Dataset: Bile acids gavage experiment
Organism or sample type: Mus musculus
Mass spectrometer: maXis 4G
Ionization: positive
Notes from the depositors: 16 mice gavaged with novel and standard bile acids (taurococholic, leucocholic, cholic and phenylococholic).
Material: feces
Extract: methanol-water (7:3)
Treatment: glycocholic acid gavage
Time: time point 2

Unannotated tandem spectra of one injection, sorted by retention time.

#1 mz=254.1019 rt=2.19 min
strong (>30%): 234.9513
medium (5-30%): 236.9564 84.0870 235.9527 198.9156 120.0809 174.9886 216.9455 208.9265 131.0675 117.0748 140.9182 147.0886 134.0640 82.0340 192.1609 84.9666 177.0457

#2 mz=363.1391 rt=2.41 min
strong (>30%): 304.0923 260.1042 278.1128
medium (5-30%): 86.0405 111.0612 150.0577 276.1010 305.0903 176.0688 232.1085 113.0753 141.0679 160.1043 205.0924 130.0891 261.1676 149.1136 174.0572

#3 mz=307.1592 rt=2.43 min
strong (>30%): 100.0807 137.1111 264.2057 146.0889 110.0745 158.0983
medium (5-30%): 156.0759 222.1958 128.0750 262.1919 221.0991 266.1257 199.1378 159.1227 176.0874 228.0690 196.0776 129.1069

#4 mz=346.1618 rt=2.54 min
strong (>30%): 346.1663 285.1377 246.1126
medium (5-30%): 286.1385 186.0915 284.1297 116.0757 185.0836 285.1000 173.1385 273.1217 175.1134 315.0928 84.0848 257.1387 182.0886 136.0748 117.0583

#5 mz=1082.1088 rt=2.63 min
strong (>30%): 144.0830 161.1091
medium (5-30%): 162.1109 245.1165 145.0874 204.0810 967.2167 186.0846 303.1442 148.1013 793.7831
weak (<5%): 777.3300 97.0363 115.0454 639.7141 144.0515 608.2059 638.4202

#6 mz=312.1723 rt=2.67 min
strong (>30%): 120.0849 130.0900 147.1141 203.1032
medium (5-30%): 84.0849 140.0732 129.1087 178.0727 231.1130 110.0731 168.0668 102.0594 186.0944 136.0787 158.0849 84.0530 180.0656 294.9140

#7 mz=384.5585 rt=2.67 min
strong (>30%): 136.0641
medium (5-30%): 137.0681 379.0364 156.0795 257.0094 84.0513 175.1224 116.0715 231.0509 110.0750 211.1088 320.1646 207.0850 230.0785 222.0764 270.1519 303.0301 323.1451

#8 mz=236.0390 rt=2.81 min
strong (>30%): 162.0567
medium (5-30%): 144.0447 134.0627 163.0583 228.0551 146.0630 220.0310 210.0431 116.0574 208.0286 136.0814
weak (<5%): 164.0691 224.0009 200.0045 226.0235 211.0521 195.0938 84.0797

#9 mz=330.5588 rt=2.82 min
strong (>30%): 162.0566 282.0267
medium (5-30%): 256.0487 300.0367 208.0601 238.0383 246.0074 264.0188 163.0609 254.0337 220.0303
weak (<5%): 228.0535 283.0310 144.0458 202.0167 134.0621 284.0299 190.0470

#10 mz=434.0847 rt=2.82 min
strong (>30%): 230.0420 208.0612 162.0571 282.0268
medium (5-30%): 190.0496 300.0390 209.0647 163.0590 264.0187
weak (<5%): 163.0398 246.0064 283.0270 327.0826 149.0618 231.0456 284.0308 256.0446 297.0763

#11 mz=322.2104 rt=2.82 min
strong (>30%): 151.1255 235.1811
medium (5-30%): 278.2199 322.2131 280.2010 162.0566 152.1280 150.1169 236.1810 109.0796 219.1876 276.2072 164.1321 86.1020
weak (<5%): 156.0823 177.1383 110.0756 279.2150

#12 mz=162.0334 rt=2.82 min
strong (>30%): 116.0534 144.0472 134.0624 89.0432
medium (5-30%): 117.0587 107.0532 133.0555 145.0542 146.0605 143.0372 106.0681
weak (<5%): 160.0394 115.0446 105.0594 135.0670 126.0382 130.0031 90.0389

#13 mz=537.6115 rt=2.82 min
strong (>30%): 208.0607 453.0568 162.0555
medium (5-30%): 471.0710 190.0523 454.0607 209.0640 440.2533
weak (<5%): 472.0700 329.1187 282.0249 163.0588 377.1901 457.0809 136.0777 300.0384 228.0648 187.0753

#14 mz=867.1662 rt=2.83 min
strong (>30%): 453.0576 471.0700
medium (5-30%): 454.0636 208.0616 472.0758
weak (<5%): 455.0606 190.0508 660.1144 473.0656 452.9814 162.0584 494.0730 282.0216 403.2201 243.1375 209.0636 473.1521 698.0612

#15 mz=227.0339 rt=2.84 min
strong (>30%): 162.0573
medium (5-30%): 210.0439 134.0628 144.0457 163.0583 174.0223 220.0296 148.0402 190.0139 192.0364 116.0538
weak (<5%): 208.0617 218.0117 202.0127 174.9926 184.0078 209.0317 107.0498

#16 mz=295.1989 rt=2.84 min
strong (>30%): 107.0538 206.1162
medium (5-30%): 162.0580 208.0498 224.0488 278.1733 226.0437 120.0813 190.0427 129.1050 175.1253 206.0415 108.0570 148.0526 130.0896 122.1013 202.0225 176.0744

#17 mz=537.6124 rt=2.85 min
strong (>30%): 208.0614 453.0594 162.0548
medium (5-30%): 190.0546 457.0710 454.0615 471.0726 282.0279 213.1219 200.1359 329.1189 175.1215 440.2516 163.0569 333.1798 210.0627 330.1738 213.0389

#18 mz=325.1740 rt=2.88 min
strong (>30%): 207.1137
medium (5-30%): 107.0655 325.1708 189.1030 110.0745 136.0777 208.1166 103.0605 132.0842 175.1216 120.0840 161.1156 130.0928 108.0505 119.0552 176.1177 236.1900 84.0511

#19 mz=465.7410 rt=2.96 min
strong (>30%): 201.1239 187.1104 155.1185
medium (5-30%): 239.1195 188.1135 211.1063 201.0885 249.1266 199.1081 215.1024 129.1043 267.1348 387.1520 142.0889 187.1408 260.0477 128.0712 450.2491

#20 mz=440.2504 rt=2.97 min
strong (>30%): 352.1547 423.2240 246.1140 369.1826
medium (5-30%): 440.2565 253.0863 353.1580 112.1176 147.0458 424.2260 254.0906 204.1260 177.0554 370.1830 121.0308 225.1021 206.1169 232.1525

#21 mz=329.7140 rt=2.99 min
strong (>30%): 132.0474 244.1090 175.1203
medium (5-30%): 120.0843 86.1020 216.1127 105.0610 173.1311 240.1343 133.0534 288.2032 212.1392 245.1114 271.1765 185.1676 159.0772 313.0925 137.0508

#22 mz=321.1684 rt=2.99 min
strong (>30%): 223.1097 319.1635 130.0903 136.0806 260.1949 147.1135 129.1071
medium (5-30%): 178.0862 207.0670 302.1229 277.1320 84.0877 120.0842 104.0559 188.0720 146.0607 165.1038 185.0688

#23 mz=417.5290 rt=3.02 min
strong (>30%): 136.0781 110.0757
medium (5-30%): 201.1244 129.1037 230.0760 86.1014 147.1152 233.0856 216.1007 130.0894 147.0435 184.1000 415.1671 222.0842 202.0848 91.0593 221.0991 197.1252

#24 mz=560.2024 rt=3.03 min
strong (>30%): 215.1389 422.1553 323.0918 439.1855 201.0546
medium (5-30%): 268.1319 256.0602 440.1847 216.1464 243.1382 225.1241 244.0932 298.1031 394.1640 202.0577 197.1293 250.1174 86.1020

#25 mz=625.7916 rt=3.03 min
strong (>30%): 623.0313 622.0270
medium (5-30%): 624.0333 136.0788 623.3572 234.1259 622.3483 623.1810 374.1903 250.1229 327.1227 208.0595 147.1106 155.0505 162.0691 607.1360 202.0372 519.0229

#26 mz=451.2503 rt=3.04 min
strong (>30%): 157.1355
medium (5-30%): 185.1290 240.0956 258.1423 329.1462 86.1011 311.1363 215.1380 276.1572 258.1077 243.1330 129.1062 147.1145 240.1307 389.2339 200.1062 130.0894 442.2299

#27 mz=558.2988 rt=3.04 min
strong (>30%): 215.1394 439.1864 243.1346 531.3102
medium (5-30%): 215.1046 440.1866 244.1327 324.1865 171.1198 216.1429 268.1229 197.1280 285.1422 136.0678 315.1366 201.1167 244.0992 216.0989

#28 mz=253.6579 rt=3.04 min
strong (>30%): 120.0855
medium (5-30%): 234.9514 103.0586 116.0764 175.1195 121.0865 130.0890 158.0952 86.1064 110.0801 198.9333 216.9332 91.0595 215.0562 193.1363 207.0866 238.1813 157.1358

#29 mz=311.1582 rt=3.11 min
strong (>30%): 136.0426
medium (5-30%): 96.0495 146.0625 120.0839 137.0436 136.0753 144.0840 118.0675 81.0404 108.0541 267.1256
weak (<5%): 220.0777 145.0621 311.1574 175.1236 170.1056 220.0282 84.0857

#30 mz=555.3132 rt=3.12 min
strong (>30%): 537.3047 100.0808 555.3149 538.3077 171.1511
medium (5-30%): 192.0681 225.0958 146.0619 206.1199 155.1177 421.2102 349.1564 520.2745 148.1137 110.0743 197.1258 306.0779 175.0871

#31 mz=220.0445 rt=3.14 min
strong (>30%): 146.0637 162.0572
medium (5-30%): 184.0074 103.0591 128.0524 144.0471 202.0198 132.0469 197.0425 194.9401 130.0804 186.0268 217.9897 91.0580 116.0530
weak (<5%): 84.0884 107.0575 182.0679

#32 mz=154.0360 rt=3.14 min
strong (>30%): 128.0530 146.0640
medium (5-30%): 129.0512 130.0664 145.0560 118.0722 104.0555 89.0458 100.0284 132.0431 141.0724 128.0076

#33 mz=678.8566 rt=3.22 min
strong (>30%): 676.3247 677.3303
medium (5-30%): 116.0731 275.1734 147.1133 459.1842 676.2492 215.1387 466.2211 394.1951 658.3517 120.0834 213.1292 247.1390 307.1647 227.1228 456.2216 238.0739

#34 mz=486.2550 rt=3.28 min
strong (>30%): 206.1175
medium (5-30%): 442.2657 294.2189 173.1316 220.1280 136.0796 110.0761 175.1203 199.1073 273.0860 158.0653 116.0760 169.0593 214.1557 136.0664 180.0737 190.0654 129.1068

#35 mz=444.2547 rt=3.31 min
strong (>30%): 253.1413 110.0761 215.1389 158.0939
medium (5-30%): 129.1087 254.1423 201.1260 214.0445 251.1548 141.0691 175.1195 116.0755 186.0876 102.0584 281.1375 156.0755 136.0773 279.1501

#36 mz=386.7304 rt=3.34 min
strong (>30%): 187.1100
medium (5-30%): 142.0900 147.1155 299.1777 215.1050 317.2182 188.1134 169.0987 129.1028 136.0754 228.1342 242.1511 143.1221 171.1141 313.2284
weak (<5%): 86.0995 137.0641 297.1197

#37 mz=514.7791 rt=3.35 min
strong (>30%): 294.2168 277.1911 206.1200 485.2785 496.2816 217.1384 223.1460 171.1152 284.2003
medium (5-30%): 278.1390 185.1312 143.1231 295.2179 497.2784 267.1429 229.1519 272.1681 201.1286

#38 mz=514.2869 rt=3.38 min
strong (>30%): 514.2874 294.2171 277.1913 496.2720
medium (5-30%): 278.1928 206.1191 116.0746 200.1388 211.1383 348.2191 201.1256 278.1378 497.2619 295.2207 249.1183 120.0829 86.1021 144.1242

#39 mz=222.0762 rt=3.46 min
strong (>30%): 162.0573 116.0542 134.0650 144.0475
medium (5-30%): 163.0584 148.0435 107.0518 133.0559 145.0491
weak (<5%): 92.0547 89.0429 176.9757 118.0652 138.0594 120.9572 91.0564 174.9882 105.0780

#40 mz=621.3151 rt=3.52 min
strong (>30%): 540.0039 263.1388 295.1637 293.1519 323.1587 265.1554 477.9864 558.0226 116.0729
medium (5-30%): 215.1390 313.1748 341.1705 247.1116 251.1439 393.9741 476.0058 265.1199 86.1006

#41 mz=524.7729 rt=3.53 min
strong (>30%): 129.1054 157.0997 435.2693 175.1205
medium (5-30%): 226.0821 341.1105 120.0873 102.0600 244.0947 288.2029 187.1104 130.1088 286.1407 156.0797 412.1825 440.1807 257.0862 176.1285

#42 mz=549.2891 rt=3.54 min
strong (>30%): 223.1462 251.1391 263.1363
medium (5-30%): 116.0739 120.0830 136.0800 224.1421 215.1387 252.1447 206.1173 199.1850 223.1095 217.0898 233.0796 173.0977 187.1064 323.1594 86.0998

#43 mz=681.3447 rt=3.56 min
strong (>30%): 681.3434 253.1541 429.1991
medium (5-30%): 236.1257 593.2436 622.0379 316.1531 289.1501 541.3087 341.1693 184.0624 294.2115 430.2058 207.1161 227.1190 209.0937 254.1571 147.1213

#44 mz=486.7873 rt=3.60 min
strong (>30%): 314.1705 147.1160 246.1787 185.0957 199.1450 140.0730 201.0887 231.1358 227.1388 185.1293 130.0891 184.1085 101.0745 86.1023 263.1398 471.2198 385.2067 297.1123

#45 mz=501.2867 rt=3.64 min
strong (>30%): 245.1488 273.1438 229.1556
medium (5-30%): 116.0722 274.1524 120.0875 246.1516 498.2780 147.1149 386.2277 499.2086 187.1439 345.2214 263.1384 173.1375 86.1036 244.1667 426.2329

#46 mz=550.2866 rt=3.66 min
strong (>30%): 206.1191 223.1423 425.2418 550.2912 263.1386
medium (5-30%): 277.1860 116.0747 136.0784 120.0873 175.1246 180.1043 220.1334 207.1216 247.1329 256.1462 185.1698 112.1149 259.1652

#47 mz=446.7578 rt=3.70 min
strong (>30%): 145.1002 120.0840 260.1948 362.1736
medium (5-30%): 173.0927 215.1075 263.1004 147.1150 359.2667 334.1385 314.1723 130.0892 235.1123 110.0713 264.1040 199.1451 405.2232 84.0880

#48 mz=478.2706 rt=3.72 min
strong (>30%): 187.1451 120.0840
medium (5-30%): 116.0750 263.1385 215.1402 188.1483 142.1255
weak (<5%): 101.0750 264.1398 121.0866 86.1027 216.1400 143.1245 189.1548 362.2070 257.1084 233.1637 130.0524

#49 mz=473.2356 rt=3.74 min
strong (>30%): 297.1103 255.1012 473.2385 315.1210 114.1058
medium (5-30%): 414.1905 223.0756 187.1453 120.0842 298.1149 256.1018 316.1251 325.1071 107.0535 116.0739 131.1323 308.1464 269.1170

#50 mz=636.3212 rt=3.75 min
strong (>30%): 263.1388 323.1581 585.2903 470.2262
medium (5-30%): 621.3110 440.2142 555.2783 359.1796 341.1696 293.1468 295.1638 331.1876 488.2395 506.2503 377.1886 349.1941 279.1340 426.2003

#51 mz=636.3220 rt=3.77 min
strong (>30%): 263.1388
medium (5-30%): 377.1922 621.3144 323.1568 470.2303 585.2928 349.1952 295.1614 341.1700 524.2593 555.2786 293.1497 440.2160 236.1171 359.1766 506.2498 331.1845 279.1420

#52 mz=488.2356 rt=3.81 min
strong (>30%): 166.0520 138.0573
medium (5-30%): 120.0844 122.0641 217.1337 108.0485 126.0577 245.1270 167.0565 295.1630 183.1474 211.1430 170.1197 133.0644 280.1301 296.1684 86.1008
weak (<5%): 148.0437

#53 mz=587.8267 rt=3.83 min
strong (>30%): 187.1453
medium (5-30%): 215.1415 263.1405 180.1028 147.1173 260.1957 188.1495 229.1575 197.1314 451.2318 303.1744
weak (<5%): 329.1632 228.1294 130.0875 137.0615 585.3119 216.1391 360.1573

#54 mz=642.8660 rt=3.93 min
strong (>30%): 295.1408 212.1040 408.2245 409.2069 426.2327 313.1523 642.8697
medium (5-30%): 184.1108 195.0777 296.1201 187.1470 390.2073 199.1117 272.1729 215.1380 589.3010 391.1990 572.2669

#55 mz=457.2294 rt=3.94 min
strong (>30%): 206.1189
medium (5-30%): 126.0932 309.1813 292.1543 107.0535 144.1055 207.1245 136.0443 291.1723 143.1183 120.0858 159.0945 136.0770 185.1343
weak (<5%): 130.0927 149.0643 110.0765 217.1260

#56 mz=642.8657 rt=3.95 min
strong (>30%): 295.1404 212.1043 426.2302 272.1703 408.2224 642.8673 215.1351 313.1513 589.3038
medium (5-30%): 180.0994 136.0791 410.2202 312.2009 195.0767 296.1351 430.2519 391.1939 285.1501

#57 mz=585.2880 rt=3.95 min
strong (>30%): 166.0516
medium (5-30%): 585.2910 138.0566 295.1656 251.1378 120.0861 167.0565 122.0638 541.2711 180.1017 293.1591
weak (<5%): 279.1302 233.1623 296.1661 148.0417 126.0558 359.1876 204.1051

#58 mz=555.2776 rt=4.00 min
strong (>30%): 136.0430
medium (5-30%): 265.1567 180.1021 221.1275 511.2437 137.0483 263.1367 215.1374 181.1001 553.3319 116.0769 229.1507 144.0849
weak (<5%): 124.0860 249.1154 291.1697 317.1880 187.1484

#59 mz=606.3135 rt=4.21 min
strong (>30%): 206.1180 277.1908 458.2613 440.2534
medium (5-30%): 441.2492 207.1217 459.2710 359.1604 236.1312 299.1405 278.1953 466.2300 293.1855 467.2357 236.0921 468.2499 442.2653 205.1354

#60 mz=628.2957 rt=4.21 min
strong (>30%): 628.2990
weak (<5%): 120.0846 377.1721 212.1014 235.1252 180.1008 271.0962 86.1013 148.0804 383.2303 500.2430 625.2869 215.1438 343.1628 351.1635 211.1553 209.0925 626.3583
